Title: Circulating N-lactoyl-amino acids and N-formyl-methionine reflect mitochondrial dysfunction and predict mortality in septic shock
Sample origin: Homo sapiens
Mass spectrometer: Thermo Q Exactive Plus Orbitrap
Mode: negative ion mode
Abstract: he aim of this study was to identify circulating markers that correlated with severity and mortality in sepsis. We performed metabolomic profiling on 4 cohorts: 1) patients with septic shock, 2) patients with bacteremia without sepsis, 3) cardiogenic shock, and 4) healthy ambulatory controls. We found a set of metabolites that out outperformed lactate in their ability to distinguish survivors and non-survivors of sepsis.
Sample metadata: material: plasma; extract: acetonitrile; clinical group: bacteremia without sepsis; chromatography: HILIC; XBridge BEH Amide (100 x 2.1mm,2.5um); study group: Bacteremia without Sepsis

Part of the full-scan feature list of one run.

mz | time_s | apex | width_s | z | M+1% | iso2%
648.046 | 346 | 4.1e5 | 5 | - | - | -
118.970 | 346 | 3.6e5 | 22 | - | - | -
171.028 | 346 | 2.5e5 | 37 | - | - | -
444.036 | 346 | 2.1e5 | 5 | - | - | -
305.047 | 347 | 5.7e5 | 34 | - | - | -
566.043 | 347 | 5.2e5 | 7 | - | - | -
387.060 | 347 | 4.0e5 | 20 | - | - | -
873.985 | 347 | 3.6e5 | 16 | - | - | -
305.197 | 347 | 3.4e5 | 7 | - | - | -
97.027 | 347 | 2.6e5 | 9 | - | - | -
487.002 | 347 | 2.3e5 | 7 | - | - | -
526.040 | 347 | 2.2e5 | 7 | - | - | -
334.050 | 347 | 2.1e5 | 5 | - | - | -
673.030 | 347 | 1.8e5 | 8 | - | - | -
510.008 | 347 | 1.4e5 | 7 | - | - | -
82.114 | 347 | 1.2e5 | 5 | - | - | -
717.044 | 348 | 6.4e5 | 20 | - | - | -
768.022 | 348 | 6.2e5 | 10 | - | - | -
809.023 | 348 | 5.7e5 | 11 | - | - | -
469.064 | 348 | 5.1e5 | 31 | - | - | -
686.018 | 348 | 4.4e5 | 9 | - | - | -
727.020 | 348 | 4.2e5 | 9 | - | - | -
932.028 | 348 | 3.2e5 | 7 | - | - | -
96.759 | 348 | 2.8e5 | 34 | - | - | -
362.982 | 348 | 2.6e5 | 14 | - | - | -
862.507 | 348 | 2.6e5 | 8 | - | - | -
973.027 | 348 | 2.3e5 | 15 | - | - | -
331.000 | 348 | 2.3e5 | 36 | - | - | -
371.015 | 348 | 1.9e5 | 13 | - | - | -
70.339 | 348 | 1.9e5 | 33 | - | - | -
73.002 | 348 | 1.7e5 | 13 | - | - | -
822.007 | 349 | 6.5e5 | 15 | - | - | -
904.010 | 349 | 4.9e5 | 14 | - | - | -
880.048 | 349 | 4.6e5 | 20 | 1 | 31 | -
79.451 | 349 | 3.7e5 | 8 | - | - | -
106.986 | 349 | 3.5e5 | 21 | - | - | -
616.020 | 349 | 2.9e5 | 17 | - | - | -
280.979 | 349 | 2.5e5 | 17 | - | - | -
185.043 | 349 | 2.4e5 | 18 | - | - | -
903.508 | 349 | 2.2e5 | 7 | - | - | -
891.527 | 349 | 2.1e5 | 9 | - | - | -
838.546 | 349 | 1.7e5 | 15 | - | - | -
809.524 | 349 | 1.6e5 | 16 | - | - | -
70.451 | 349 | 1.4e5 | 22 | - | - | -
832.984 | 350 | 6.0e5 | 15 | - | - | -
862.003 | 350 | 5.4e5 | 14 | - | - | -
698.500 | 350 | 4.9e5 | 14 | - | - | -
616.497 | 350 | 4.1e5 | 15 | - | - | -
821.504 | 350 | 3.1e5 | 16 | - | - | -
780.503 | 350 | 2.9e5 | 13 | - | - | -
955.986 | 350 | 2.6e5 | 16 | - | - | -
594.990 | 350 | 2.5e5 | 7 | 2 | 56 | -
850.525 | 350 | 2.1e5 | 20 | - | - | -
645.017 | 350 | 1.6e5 | 15 | - | - | -
698.025 | 350 | 1.6e5 | 7 | - | - | -
341.109 | 351 | 5.7e5 | 5 | - | - | -
850.024 | 351 | 4.4e5 | 9 | - | - | -
121.044 | 351 | 3.4e5 | 5 | - | - | -
126.006 | 351 | 3.0e5 | 10 | - | - | -
117.019 | 351 | 2.9e5 | 7 | - | - | -
109.986 | 351 | 1.9e5 | 15 | - | - | -
82.114 | 351 | 1.6e5 | 6 | - | - | -
845.968 | 351 | 1.2e5 | 10 | - | - | -
141.029 | 352 | 6.5e5 | 20 | - | - | -
305.000 | 352 | 4.1e5 | 20 | - | - | -
308.031 | 352 | 3.7e5 | 14 | - | - | -
944.007 | 352 | 2.8e5 | 13 | 2 | 88 | -
386.994 | 352 | 2.8e5 | 13 | - | - | -
768.523 | 352 | 2.4e5 | 9 | - | - | -
741.006 | 352 | 2.1e5 | 9 | - | - | -
718.048 | 352 | 1.4e5 | 6 | - | - | -
91.226 | 352 | 8.5e4 | 11 | - | - | -
801.087 | 354 | 4.9e5 | 6 | - | - | -
313.114 | 354 | 4.2e5 | 5 | - | - | -
97.027 | 354 | 2.7e5 | 21 | - | - | -
140.980 | 354 | 1.9e5 | 21 | - | - | -
579.039 | 354 | 1.8e5 | 5 | - | - | -
88.563 | 354 | 1.3e5 | 11 | - | - | -
128.035 | 355 | 7.0e5 | 7 | - | - | -
495.057 | 355 | 5.4e5 | 6 | - | - | -
210.050 | 355 | 4.7e5 | 7 | - | - | -
743.046 | 355 | 4.0e5 | 7 | - | - | -
577.060 | 355 | 4.0e5 | 5 | - | - | -
661.042 | 355 | 3.5e5 | 6 | - | - | -
140.009 | 355 | 2.0e5 | 32 | - | - | -
825.046 | 355 | 1.8e5 | 6 | - | - | -
228.063 | 355 | 1.6e5 | 7 | - | - | -
386.773 | 356 | 3.4e5 | 25 | - | - | -
305.052 | 356 | 2.8e5 | 18 | - | - | -
354.016 | 356 | 1.7e5 | 17 | - | - | -
109.041 | 356 | 1.6e5 | 14 | - | - | -
82.114 | 356 | 1.5e5 | 20 | - | - | -
258.047 | 357 | 3.2e5 | 13 | - | - | -
340.050 | 357 | 2.4e5 | 13 | - | - | -
400.071 | 357 | 2.1e5 | 8 | - | - | -
422.054 | 357 | 2.0e5 | 5 | - | - | -
305.084 | 357 | 1.8e5 | 9 | - | - | -
73.002 | 357 | 1.6e5 | 11 | - | - | -
126.017 | 357 | 1.5e5 | 28 | - | - | -
350.045 | 358 | 6.9e5 | 8 | - | - | -
514.051 | 358 | 3.8e5 | 8 | - | - | -
468.694 | 358 | 1.6e5 | 18 | - | - | -
176.044 | 358 | 1.5e5 | 9 | - | - | -
482.075 | 358 | 1.2e5 | 8 | - | - | -
268.042 | 359 | 4.9e5 | 9 | - | - | -
432.048 | 359 | 4.7e5 | 8 | - | - | -
599.064 | 359 | 4.0e5 | 7 | - | - | -
188.045 | 359 | 2.4e5 | 5 | - | - | -
596.054 | 359 | 2.3e5 | 6 | - | - | -
211.030 | 359 | 2.1e5 | 9 | - | - | -
517.061 | 361 | 6.3e5 | 8 | - | - | -
295.052 | 361 | 4.9e5 | 9 | - | - | -
377.055 | 361 | 3.3e5 | 9 | - | - | -
459.059 | 361 | 2.8e5 | 7 | - | - | -
172.033 | 361 | 2.4e5 | 7 | - | - | -
763.069 | 361 | 1.4e5 | 5 | - | - | -
222.911 | 362 | 4.4e5 | 33 | - | - | -
113.993 | 362 | 3.2e5 | 34 | - | - | -
681.067 | 362 | 2.8e5 | 9 | - | - | -
628.978 | 362 | 2.4e5 | 14 | - | - | -
265.017 | 362 | 2.0e5 | 24 | - | - | -
114.020 | 362 | 1.9e5 | 14 | - | - | -
113.036 | 362 | 1.9e5 | 7 | - | - | -
319.052 | 363 | 5.4e5 | 6 | - | - | -
401.055 | 363 | 3.8e5 | 3 | - | - | -
483.059 | 363 | 2.6e5 | 3 | - | - | -
130.088 | 363 | 1.2e5 | 8 | - | - | -
193.035 | 364 | 6.2e5 | 7 | - | - | -
305.196 | 364 | 5.2e5 | 23 | - | - | -
275.039 | 364 | 3.0e5 | 6 | - | - | -
763.964 | 364 | 1.8e5 | 16 | - | - | -
672.971 | 364 | 1.5e5 | 16 | - | - | -
116.072 | 365 | 2.1e5 | 15 | - | - | -
248.997 | 365 | 8.2e4 | 6 | - | - | -
168.028 | 366 | 4.8e5 | 6 | - | - | -
256.091 | 366 | 4.6e5 | 6 | - | - | -
174.088 | 366 | 4.5e5 | 6 | - | - | -
449.108 | 366 | 3.6e5 | 5 | - | - | -
332.034 | 366 | 2.9e5 | 6 | - | - | -
228.049 | 366 | 2.7e5 | 5 | - | - | -
131.083 | 366 | 2.5e5 | 6 | - | - | -
307.115 | 366 | 2.5e5 | 5 | - | - | -
414.037 | 366 | 2.1e5 | 5 | - | - | -
804.463 | 366 | 2.0e5 | 13 | - | - | -
99.020 | 366 | 1.5e5 | 9 | - | - | -
720.951 | 366 | 1.4e5 | 11 | - | - | -
156.013 | 366 | 1.3e5 | 7 | - | - | -
868.924 | 367 | 1.5e5 | 14 | - | - | -
99.039 | 367 | 9.2e4 | 7 | - | - | -
140.994 | 369 | 5.0e5 | 13 | - | - | -
815.942 | 369 | 1.7e5 | 14 | - | - | -
691.193 | 369 | 1.4e5 | 18 | - | - | -
545.972 | 370 | 3.1e5 | 11 | - | - | -
183.014 | 370 | 2.5e5 | 36 | - | - | -
511.026 | 370 | 2.2e5 | 33 | - | - | -
304.852 | 371 | 2.8e5 | 9 | - | - | -
371.015 | 371 | 2.7e5 | 14 | - | - | -
124.998 | 371 | 1.6e5 | 20 | - | - | -
129.005 | 371 | 1.2e5 | 10 | - | - | -
304.848 | 372 | 5.7e5 | 24 | - | - | -
860.995 | 372 | 5.1e5 | 11 | - | - | -
647.972 | 372 | 4.7e5 | 7 | - | - | -
619.020 | 372 | 4.6e5 | 9 | - | - | -
635.991 | 372 | 4.5e5 | 13 | 2 | 42 | -
838.042 | 372 | 4.5e5 | 10 | - | - | -
688.973 | 372 | 4.1e5 | 21 | - | - | -
79.451 | 372 | 3.7e5 | 5 | - | - | -
594.989 | 372 | 3.6e5 | 17 | - | - | -
920.045 | 372 | 3.3e5 | 15 | - | - | -
856.943 | 372 | 3.3e5 | 8 | - | - | -
729.975 | 372 | 3.0e5 | 14 | - | - | -
763.462 | 372 | 2.7e5 | 13 | - | - | -
979.948 | 372 | 2.6e5 | 7 | - | - | -
792.983 | 372 | 2.4e5 | 8 | - | - | -
874.487 | 372 | 2.4e5 | 8 | - | - | -
782.958 | 372 | 2.4e5 | 14 | - | - | -
413.003 | 372 | 1.9e5 | 6 | - | - | -
88.563 | 372 | 1.4e5 | 8 | - | - | -
215.010 | 372 | 1.2e5 | 18 | - | - | -
123.026 | 372 | 1.1e5 | 13 | - | - | -
516.951 | 372 | 1.1e5 | 16 | - | - | -
862.002 | 373 | 6.5e5 | 7 | - | - | -
586.974 | 373 | 6.2e5 | 18 | 2 | 42 | -
657.499 | 373 | 6.1e5 | 8 | - | - | -
680.958 | 373 | 6.0e5 | 23 | - | - | -
304.843 | 373 | 5.3e5 | 13 | - | - | -
751.482 | 373 | 4.9e5 | 9 | 2 | 50 | -
698.500 | 373 | 4.7e5 | 9 | 2 | 69 | -
223.129 | 373 | 4.7e5 | 23 | - | - | -
768.020 | 373 | 4.6e5 | 7 | - | - | -
222.908 | 373 | 4.5e5 | 13 | - | - | -
739.502 | 373 | 4.5e5 | 13 | - | - | -
305.000 | 373 | 3.5e5 | 10 | - | - | -
821.504 | 373 | 3.4e5 | 8 | - | - | -
223.035 | 373 | 3.2e5 | 21 | - | - | -
944.005 | 373 | 2.9e5 | 7 | - | - | -
606.971 | 373 | 2.8e5 | 17 | - | - | -
884.957 | 373 | 2.6e5 | 18 | - | - | -
897.945 | 373 | 2.6e5 | 18 | - | - | -
938.947 | 373 | 2.4e5 | 13 | - | - | -
701.022 | 373 | 2.3e5 | 8 | - | - | -
247.985 | 373 | 1.8e5 | 10 | - | - | -
873.984 | 374 | 6.7e5 | 9 | - | - | -
778.992 | 374 | 6.7e5 | 11 | - | - | -
305.202 | 374 | 6.3e5 | 22 | - | - | -
387.006 | 374 | 6.2e5 | 9 | - | - | -
616.497 | 374 | 5.6e5 | 9 | 2 | 46 | -
710.480 | 374 | 4.8e5 | 10 | - | - | -
809.021 | 374 | 4.2e5 | 7 | - | - | -
387.281 | 374 | 4.1e5 | 9 | - | - | -
669.479 | 374 | 4.1e5 | 13 | 2 | 42 | -
76.257 | 374 | 3.8e5 | 34 | - | - | -
686.017 | 374 | 3.8e5 | 6 | - | - | -
81.991 | 374 | 3.8e5 | 13 | - | - | -
914.985 | 374 | 3.7e5 | 11 | - | - | -
387.060 | 374 | 3.3e5 | 9 | - | - | -
73.002 | 374 | 2.8e5 | 10 | - | - | -
967.966 | 374 | 2.8e5 | 9 | - | - | -
97.027 | 374 | 2.7e5 | 6 | - | - | -
553.014 | 374 | 2.4e5 | 33 | - | - | -
850.524 | 374 | 2.3e5 | 7 | - | - | -
469.368 | 374 | 2.2e5 | 11 | - | - | -
897.508 | 374 | 2.2e5 | 33 | - | - | -
328.000 | 374 | 2.2e5 | 13 | - | - | -
886.467 | 374 | 2.1e5 | 6 | - | - | -
292.003 | 374 | 2.1e5 | 18 | - | - | -
731.014 | 374 | 1.6e5 | 6 | - | - | -
223.040 | 374 | 1.6e5 | 10 | - | - | -
456.018 | 374 | 1.4e5 | 6 | - | - | -
117.259 | 374 | 1.3e5 | 17 | - | - | -
226.027 | 374 | 1.2e5 | 7 | - | - | -
803.961 | 375 | 5.3e5 | 10 | 2 | 49 | -
534.017 | 375 | 4.7e5 | 13 | - | - | -
891.023 | 375 | 4.7e5 | 6 | - | - | -
721.959 | 375 | 4.4e5 | 11 | 2 | 61 | -
533.991 | 375 | 4.3e5 | 11 | - | - | -
676.993 | 375 | 4.0e5 | 13 | - | - | -
223.132 | 375 | 3.9e5 | 29 | - | - | -
553.988 | 375 | 3.8e5 | 17 | - | - | -
628.478 | 375 | 3.8e5 | 21 | - | - | -
575.495 | 375 | 3.6e5 | 10 | - | - | -
155.033 | 375 | 3.3e5 | 26 | - | - | -
126.006 | 375 | 2.6e5 | 9 | - | - | -
862.504 | 375 | 2.4e5 | 9 | - | - | -
966.959 | 375 | 2.2e5 | 11 | - | - | -
950.927 | 375 | 2.2e5 | 15 | - | - | -
108.007 | 375 | 2.1e5 | 36 | - | - | -
996.990 | 375 | 1.8e5 | 7 | - | - | -
82.114 | 375 | 1.8e5 | 5 | - | - | -
272.012 | 375 | 1.8e5 | 16 | - | - | -
238.994 | 375 | 1.5e5 | 12 | - | - | -
129.056 | 375 | 1.4e5 | 8 | - | - | -
450.980 | 377 | 5.8e5 | 20 | - | - | -
141.031 | 377 | 4.5e5 | 7 | - | - | -
140.991 | 377 | 3.2e5 | 15 | - | - | -
598.955 | 377 | 3.0e5 | 22 | - | - | -
360.990 | 377 | 1.6e5 | 5 | - | - | -
745.050 | 378 | 3.8e5 | 3 | - | - | -
368.976 | 378 | 3.7e5 | 17 | - | - | -
141.041 | 378 | 2.8e5 | 3 | - | - | -
391.022 | 378 | 1.6e5 | 8 | - | - | -
141.063 | 378 | 1.4e5 | 3 | - | - | -
84.991 | 378 | 9.2e4 | 10 | - | - | -
100.986 | 379 | 7.0e5 | 5 | - | - | -
87.009 | 379 | 5.9e5 | 5 | - | - | -
113.024 | 379 | 5.0e5 | 5 | - | - | -
176.044 | 379 | 4.0e5 | 3 | - | - | -
193.035 | 379 | 3.6e5 | 13 | - | - | -
687.008 | 379 | 3.0e5 | 3 | - | - | -
539.034 | 379 | 2.7e5 | 5 | - | - | -
74.024 | 379 | 2.5e5 | 10 | - | - | -
128.035 | 379 | 2.2e5 | 13 | - | - | -
90.019 | 379 | 2.1e5 | 3 | - | - | -
114.020 | 379 | 2.1e5 | 540 | - | - | -
457.031 | 379 | 2.1e5 | 5 | - | - | -
357.029 | 379 | 1.8e5 | 5 | - | - | -
91.030 | 379 | 1.7e5 | 30 | - | - | -
80.012 | 379 | 1.7e5 | 18 | - | - | -
116.072 | 379 | 1.5e5 | 63 | - | - | -
136.052 | 379 | 1.1e5 | 5 | - | - | -
212.065 | 379 | 1.1e5 | 5 | - | - | -
221.067 | 379 | 1.0e5 | 24 | - | - | -
195.051 | 380 | 7.0e5 | 13 | - | - | -
693.059 | 380 | 5.6e5 | 5 | 1 | 49 | 54
132.030 | 380 | 3.4e5 | 70 | - | - | -
164.012 | 380 | 3.1e5 | 8 | - | - | -
117.019 | 380 | 2.9e5 | 8 | - | - | -
293.176 | 380 | 2.2e5 | 5 | - | - | -
395.056 | 380 | 2.0e5 | 5 | - | - | -
164.978 | 380 | 2.0e5 | 13 | - | - | -
158.939 | 380 | 1.9e5 | 5 | - | - | -
342.998 | 380 | 1.9e5 | 5 | - | - | -
733.051 | 380 | 1.7e5 | 4 | - | - | -
605.005 | 380 | 1.6e5 | 6 | - | - | -
78.265 | 380 | 1.4e5 | 5 | - | - | -
253.032 | 380 | 1.3e5 | 5 | - | - | -
110.009 | 380 | 1.2e5 | 4 | - | - | -
112.052 | 380 | 1.2e5 | 22 | - | - | -
146.025 | 380 | 9.6e4 | 344 | - | - | -
735.051 | 380 | 9.3e4 | 4 | - | - | -
152.046 | 380 | 9.0e4 | 7 | - | - | -
283.029 | 380 | 8.5e4 | 6 | - | - | -
523.003 | 380 | 7.7e4 | 5 | - | - | -
102.056 | 380 | 7.0e4 | 8 | - | - | -
391.001 | 380 | 7.0e4 | 6 | - | - | -
256.055 | 380 | 6.9e4 | 5 | - | - | -
376.118 | 380 | 5.9e4 | 5 | - | - | -
201.026 | 381 | 2.6e5 | 8 | - | - | -
135.027 | 381 | 2.5e5 | 7 | - | - | -
351.010 | 381 | 2.3e5 | 6 | - | - | -
342.000 | 381 | 2.2e5 | 5 | - | - | -
431.023 | 381 | 1.8e5 | 6 | - | - | -
261.073 | 381 | 1.7e5 | 5 | - | - | -
240.001 | 381 | 1.0e5 | 6 | - | - | -
134.047 | 381 | 7.4e4 | 20 | - | - | -
126.999 | 381 | 3.8e4 | 5 | - | - | -
147.030 | 382 | 1.7e5 | 8 | - | - | -
313.233 | 382 | 6.1e4 | 5 | - | - | -
128.045 | 382 | 4.5e4 | 18 | - | - | -
92.044 | 382 | 4.0e4 | 5 | - | - | -
104.044 | 384 | 3.6e4 | 16 | - | - | -
196.054 | 384 | 3.1e4 | 7 | - | - | -
204.971 | 385 | 3.8e5 | 16 | - | - | -
182.989 | 385 | 9.8e4 | 13 | - | - | -
391.123 | 385 | 9.1e4 | 11 | - | - | -
155.046 | 385 | 9.1e4 | 13 | - | - | -
158.989 | 385 | 7.3e4 | 21 | - | - | -
143.024 | 385 | 6.2e4 | 9 | - | - | -
239.040 | 385 | 5.1e4 | 9 | - | - | -
188.939 | 385 | 4.7e4 | 9 | - | - | -
126.031 | 385 | 4.6e4 | 17 | - | - | -
157.994 | 385 | 4.1e4 | 16 | - | - | -
507.215 | 385 | 4.0e4 | 7 | - | - | -
458.910 | 385 | 3.7e4 | 6 | - | - | -
94.005 | 385 | 3.4e4 | 16 | - | - | -
83.025 | 386 | 6.9e5 | 274 | - | - | -
100.986 | 386 | 6.2e5 | 17 | - | - | -
389.126 | 386 | 2.5e5 | 12 | - | - | -
508.219 | 386 | 2.4e5 | 10 | - | - | -
255.048 | 386 | 1.6e5 | 10 | - | - | -
352.946 | 386 | 1.4e5 | 11 | - | - | -
415.142 | 386 | 7.4e4 | 7 | - | - | -
92.026 | 386 | 6.7e4 | 22 | - | - | -
126.905 | 386 | 6.6e4 | 20 | - | - | -
256.237 | 386 | 3.8e4 | 15 | - | - | -
416.145 | 387 | 5.0e5 | 9 | - | - | -
233.078 | 387 | 3.6e5 | 9 | 1 | 11 | -
215.068 | 387 | 3.3e5 | 7 | 1 | 11 | -
286.974 | 387 | 3.0e5 | 18 | - | - | -
229.094 | 387 | 2.4e5 | 13 | - | - | -
140.963 | 387 | 2.0e5 | 7 | - | - | -
270.943 | 387 | 1.6e5 | 12 | - | - | -
255.060 | 387 | 1.5e5 | 7 | - | - | -
434.949 | 387 | 1.3e5 | 10 | - | - | -
130.087 | 387 | 1.0e5 | 96 | - | - | -
435.153 | 387 | 9.4e4 | 9 | - | - | -
178.072 | 387 | 9.2e4 | 7 | - | - | -
262.955 | 387 | 7.5e4 | 13 | - | - | -
392.938 | 387 | 5.5e4 | 9 | - | - | -
277.042 | 387 | 5.1e4 | 6 | - | - | -
310.935 | 387 | 5.0e4 | 7 | - | - | -
556.944 | 387 | 4.5e4 | 6 | - | - | -
311.097 | 387 | 4.1e4 | 7 | - | - | -
622.917 | 387 | 3.5e4 | 5 | - | - | -
228.932 | 387 | 3.4e4 | 7 | - | - | -
638.948 | 387 | 3.0e4 | 5 | - | - | -
384.951 | 387 | 2.9e4 | 5 | - | - | -
105.038 | 389 | 2.8e5 | 19 | - | - | -
141.072 | 389 | 2.1e5 | 11 | - | - | -
144.976 | 389 | 9.7e4 | 15 | - | - | -
335.139 | 389 | 8.3e4 | 12 | - | - | -
474.941 | 389 | 5.7e4 | 7 | - | - | -
146.966 | 389 | 5.7e4 | 6 | - | - | -
220.945 | 389 | 5.5e4 | 16 | - | - | -
162.960 | 389 | 5.2e4 | 9 | - | - | -
344.958 | 389 | 4.5e4 | 9 | - | - | -
143.991 | 389 | 3.5e4 | 6 | - | - | -
412.167 | 389 | 3.1e4 | 9 | - | - | -
171.041 | 389 | 2.9e4 | 17 | - | - | -
288.998 | 389 | 2.9e4 | 5 | - | - | -
172.958 | 390 | 7.1e5 | 9 | - | - | -
344.006 | 390 | 3.1e5 | 7 | - | - | -
285.990 | 390 | 1.4e5 | 14 | - | - | -
115.076 | 390 | 1.3e5 | 25 | - | - | -
154.947 | 390 | 1.3e5 | 10 | - | - | -
166.013 | 390 | 1.2e5 | 7 | - | - | -
173.957 | 390 | 9.4e4 | 7 | - | - | -
165.005 | 390 | 6.5e4 | 10 | - | - | -
365.988 | 390 | 5.7e4 | 6 | - | - | -
232.925 | 390 | 4.7e4 | 5 | - | - | -
174.955 | 390 | 4.4e4 | 6 | - | - | -
302.948 | 390 | 4.3e4 | 11 | - | - | -
103.022 | 390 | 2.9e4 | 14 | - | - | -
274.105 | 391 | 2.7e5 | 7 | - | - | -
322.941 | 391 | 1.9e5 | 9 | - | - | -
318.020 | 391 | 1.1e5 | 11 | - | - | -
404.944 | 391 | 7.7e4 | 9 | - | - | -
470.916 | 391 | 4.4e4 | 7 | - | - | -
346.902 | 391 | 4.0e4 | 7 | - | - | -
486.947 | 391 | 3.9e4 | 7 | - | - | -
